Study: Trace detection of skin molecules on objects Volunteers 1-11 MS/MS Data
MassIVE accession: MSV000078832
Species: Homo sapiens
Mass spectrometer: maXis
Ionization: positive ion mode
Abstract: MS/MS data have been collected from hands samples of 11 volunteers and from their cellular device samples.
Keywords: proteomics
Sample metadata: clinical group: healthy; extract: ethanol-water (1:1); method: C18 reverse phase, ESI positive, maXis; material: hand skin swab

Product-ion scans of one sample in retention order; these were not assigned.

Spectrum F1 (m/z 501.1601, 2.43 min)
(262.072 15) (334.920 16) (356.814 17) (369.136 16) (418.218 17) (452.984 16) (456.368 21) (498.197 19) (498.485 18) (501.156 100)

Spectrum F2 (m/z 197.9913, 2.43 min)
(84.891 22) (106.989 27) (152.864 28) (156.964 55) (156.975 25) (158.003 26) (158.966 23) (174.971 100) (192.985 21) (197.989 22)

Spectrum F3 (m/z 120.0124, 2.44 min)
(102.311 18) (111.040 42) (116.534 50) (120.012 100)

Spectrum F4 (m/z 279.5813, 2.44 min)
(108.912 26) (149.038 27) (170.999 27) (199.909 26) (223.038 27) (232.095 22) (242.093 24) (259.065 55) (268.074 100) (269.071 24)

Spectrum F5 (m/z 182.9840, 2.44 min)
(119.962 46) (125.981 49) (126.957 53) (140.956 55) (141.930 48) (141.957 100) (143.994 52) (159.988 50) (161.971 43) (172.056 61)

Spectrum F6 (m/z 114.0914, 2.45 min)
(102.492 17) (114.091 100)

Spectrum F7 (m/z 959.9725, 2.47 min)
(499.035 40) (628.963 36) (684.767 31) (685.324 30) (713.398 28) (807.021 39) (810.290 34) (824.791 42) (843.193 32) (959.961 100)

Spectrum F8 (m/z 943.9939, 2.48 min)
(437.922 23) (488.855 29) (670.261 19) (691.884 22) (710.676 19) (720.444 21) (725.417 23) (753.463 22) (842.737 23) (943.989 100)

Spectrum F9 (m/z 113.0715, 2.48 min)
(81.707 100) (86.070 100) (113.075 71)

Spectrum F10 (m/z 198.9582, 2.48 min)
(98.987 37) (156.971 100) (158.003 77) (174.970 74) (175.970 37) (176.009 36) (176.978 85) (177.970 38) (179.990 42) (193.985 42)

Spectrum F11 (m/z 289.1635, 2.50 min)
(147.077 9) (161.058 12) (179.068 7) (216.009 12) (229.174 8) (232.925 6) (244.964 10) (267.154 10) (273.228 8) (289.161 100)

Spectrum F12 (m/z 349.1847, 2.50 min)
(159.033 39) (207.053 39) (207.064 52) (258.909 47) (261.103 47) (265.145 47) (305.125 100) (323.135 42) (331.166 51) (349.186 64)

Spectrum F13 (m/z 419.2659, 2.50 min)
(164.087 21) (165.099 12) (193.134 16) (210.133 100) (211.136 21) (212.925 12) (247.082 19) (247.949 12) (316.065 14) (402.218 13)

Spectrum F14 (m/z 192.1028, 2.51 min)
(123.964 61) (135.057 96) (165.964 50) (167.979 80) (189.078 69) (192.099 100)

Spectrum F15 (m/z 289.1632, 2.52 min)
(90.978 13) (93.948 8) (161.076 10) (177.075 12) (221.070 13) (256.247 14) (266.920 8) (284.808 18) (287.072 9) (289.163 100)

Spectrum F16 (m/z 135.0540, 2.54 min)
(106.991 22) (116.028 30) (135.054 100)

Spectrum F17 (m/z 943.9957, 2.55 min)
(129.048 29) (163.041 35) (423.120 30) (747.280 28) (748.906 26) (773.820 34) (785.510 31) (859.932 28) (882.243 28) (943.991 100)

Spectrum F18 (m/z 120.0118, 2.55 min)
(84.961 44) (96.995 39) (120.013 100)

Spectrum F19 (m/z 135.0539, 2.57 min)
(100.898 48) (106.986 34) (135.053 100)

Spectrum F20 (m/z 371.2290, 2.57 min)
(89.058 25) (101.058 27) (152.098 25) (177.112 45) (239.177 24) (265.158 30) (266.170 23) (283.181 34) (295.025 24) (371.231 100)

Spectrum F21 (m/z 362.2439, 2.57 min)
(166.082 22) (232.076 45) (238.885 19) (253.115 28) (260.149 18) (290.045 20) (343.100 22) (356.727 23) (360.221 23) (362.245 100)

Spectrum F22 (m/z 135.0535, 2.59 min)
(109.074 32) (117.960 21) (121.089 16) (130.031 26) (135.053 100)

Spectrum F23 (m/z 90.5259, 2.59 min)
(79.018 58) (88.023 100) (88.112 17) (90.525 34)

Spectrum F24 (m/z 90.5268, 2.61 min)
(79.017 91) (85.511 82) (85.710 28) (88.023 100) (88.039 19) (88.532 17) (90.529 46)

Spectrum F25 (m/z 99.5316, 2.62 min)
(79.014 13) (88.022 40) (89.021 45) (90.090 13) (97.027 100)

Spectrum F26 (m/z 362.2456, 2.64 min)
(100.076 26) (174.890 27) (250.093 28) (252.865 27) (303.208 37) (316.896 28) (317.775 33) (353.171 32) (360.202 28) (362.245 100)

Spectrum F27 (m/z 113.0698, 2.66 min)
(86.061 100) (97.992 29) (98.040 38) (101.012 19) (107.001 18) (110.021 37) (113.072 52)

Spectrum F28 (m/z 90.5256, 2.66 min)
(79.019 100) (84.541 72) (88.023 32) (88.145 15)

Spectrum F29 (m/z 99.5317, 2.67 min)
(79.017 100) (88.020 54) (97.027 47)

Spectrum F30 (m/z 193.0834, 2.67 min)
(105.031 29) (112.944 31) (135.053 100) (136.072 33) (136.968 33) (156.961 24) (164.104 49) (181.043 45) (184.174 40) (189.042 35)

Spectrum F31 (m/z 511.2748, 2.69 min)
(240.838 18) (279.114 14) (331.220 12) (337.154 12) (354.817 14) (358.363 18) (371.079 13) (507.517 13) (509.288 13) (511.275 100)

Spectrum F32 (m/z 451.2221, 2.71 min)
(323.228 88) (339.103 70) (341.245 74) (355.852 74) (375.182 82) (393.211 92) (394.222 96) (406.064 86) (408.372 100) (449.261 92)

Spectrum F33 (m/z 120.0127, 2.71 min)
(78.983 39) (84.955 36) (88.022 37) (120.011 100)

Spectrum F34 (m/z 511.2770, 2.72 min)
(181.051 67) (268.159 81) (273.912 63) (328.922 60) (394.442 56) (400.278 100) (453.949 57) (484.122 59) (508.907 67) (509.243 69)

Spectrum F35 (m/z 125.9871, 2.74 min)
(81.067 67) (84.887 72) (84.957 70) (86.059 65) (102.970 77) (104.020 85) (107.023 72) (111.997 100) (115.027 78) (124.043 100)

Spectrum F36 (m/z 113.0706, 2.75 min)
(86.058 85) (95.015 50) (97.071 60) (113.069 100)

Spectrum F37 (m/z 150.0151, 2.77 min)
(93.071 39) (122.021 42) (126.996 39) (132.002 100) (142.991 16) (147.060 47) (150.011 69)

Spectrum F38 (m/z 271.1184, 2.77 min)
(135.119 75) (162.012 64) (178.999 76) (229.213 49) (237.127 46) (247.037 100) (248.021 58) (252.192 72) (254.979 46) (265.039 61)

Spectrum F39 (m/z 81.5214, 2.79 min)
(79.001 57) (79.017 100) (79.130 12) (79.524 45)

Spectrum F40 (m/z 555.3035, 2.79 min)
(84.985 18) (181.053 16) (219.107 21) (341.227 18) (371.876 18) (441.994 16) (532.491 18) (538.963 17) (548.391 16) (555.297 100)

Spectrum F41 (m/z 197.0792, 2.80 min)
(133.922 22) (143.103 18) (158.002 15) (174.967 18) (175.001 20) (192.984 25) (194.207 17) (197.077 100)

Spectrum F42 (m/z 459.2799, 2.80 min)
(87.041 27) (89.061 37) (133.084 44) (177.114 67) (328.407 33) (344.033 28) (363.282 36) (382.020 27) (432.239 29) (459.276 100)

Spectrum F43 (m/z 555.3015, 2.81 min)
(184.109 31) (213.047 26) (246.130 45) (247.079 39) (273.008 33) (313.151 28) (348.882 33) (366.142 26) (545.530 33) (555.301 100)

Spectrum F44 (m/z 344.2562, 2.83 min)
(185.168 81) (211.069 44) (213.161 100) (275.081 39) (281.068 37) (308.911 47) (312.139 44) (325.110 39) (341.856 45) (344.258 68)

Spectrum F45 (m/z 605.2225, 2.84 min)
(214.009 17) (277.983 25) (403.212 22) (430.071 24) (458.196 20) (526.496 21) (550.279 30) (555.353 17) (603.207 21) (605.222 100)

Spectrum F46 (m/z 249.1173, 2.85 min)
(139.035 26) (142.030 34) (189.089 28) (194.146 37) (208.942 31) (217.078 28) (222.035 37) (225.047 31) (233.114 31) (249.115 100)

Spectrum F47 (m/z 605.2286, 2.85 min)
(189.051 80) (213.157 77) (369.265 77) (392.296 100) (394.359 80) (474.274 94) (504.935 85) (536.971 77) (540.585 85) (581.478 85)

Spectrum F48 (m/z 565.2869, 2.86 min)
(100.080 31) (200.074 28) (298.025 32) (350.258 30) (411.130 32) (419.426 31) (450.848 30) (453.318 30) (494.845 30) (565.280 100)

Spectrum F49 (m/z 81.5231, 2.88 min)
(79.019 100)

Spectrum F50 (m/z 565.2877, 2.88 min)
(235.107 20) (275.900 19) (287.810 18) (339.136 27) (378.730 24) (471.419 20) (501.740 27) (537.006 18) (563.140 20) (565.283 100)

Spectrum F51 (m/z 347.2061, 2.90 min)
(89.057 18) (160.030 16) (183.044 22) (268.938 8) (291.075 16) (313.940 15) (338.858 6) (341.153 12) (344.815 11) (347.204 100)

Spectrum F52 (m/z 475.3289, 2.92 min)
(252.966 34) (295.199 23) (372.966 37) (427.850 27) (429.184 26) (434.885 39) (455.195 33) (457.289 39) (457.323 25) (475.327 100)

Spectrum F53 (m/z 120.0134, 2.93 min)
(102.012 36) (120.010 100)

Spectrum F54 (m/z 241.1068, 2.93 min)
(89.051 11) (94.947 10) (118.862 11) (143.089 11) (147.981 10) (187.065 14) (201.184 15) (214.035 10) (221.948 11) (241.105 100)

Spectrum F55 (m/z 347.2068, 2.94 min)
(113.065 11) (137.058 12) (213.044 10) (280.059 13) (290.089 11) (305.811 12) (330.797 15) (341.161 13) (345.245 10) (347.204 100)

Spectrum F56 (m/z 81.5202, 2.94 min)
(79.017 100)

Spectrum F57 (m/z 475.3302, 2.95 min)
(134.048 47) (136.078 36) (256.101 41) (279.101 42) (327.225 47) (333.904 35) (337.125 35) (368.875 43) (411.021 47) (475.326 100)

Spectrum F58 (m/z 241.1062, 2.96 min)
(151.963 2) (163.148 8) (175.045 19) (181.195 8) (182.988 14) (183.096 10) (189.056 13) (218.096 18) (241.106 100)

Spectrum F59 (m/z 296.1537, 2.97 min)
(109.097 28) (110.105 22) (177.080 24) (183.099 27) (187.038 22) (234.102 22) (236.161 19) (245.089 26) (257.247 26) (296.153 100)

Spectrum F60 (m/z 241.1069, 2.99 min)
(125.100 9) (126.059 13) (133.081 17) (152.953 13) (180.174 15) (185.095 9) (213.006 10) (223.210 16) (225.038 7) (241.104 100)
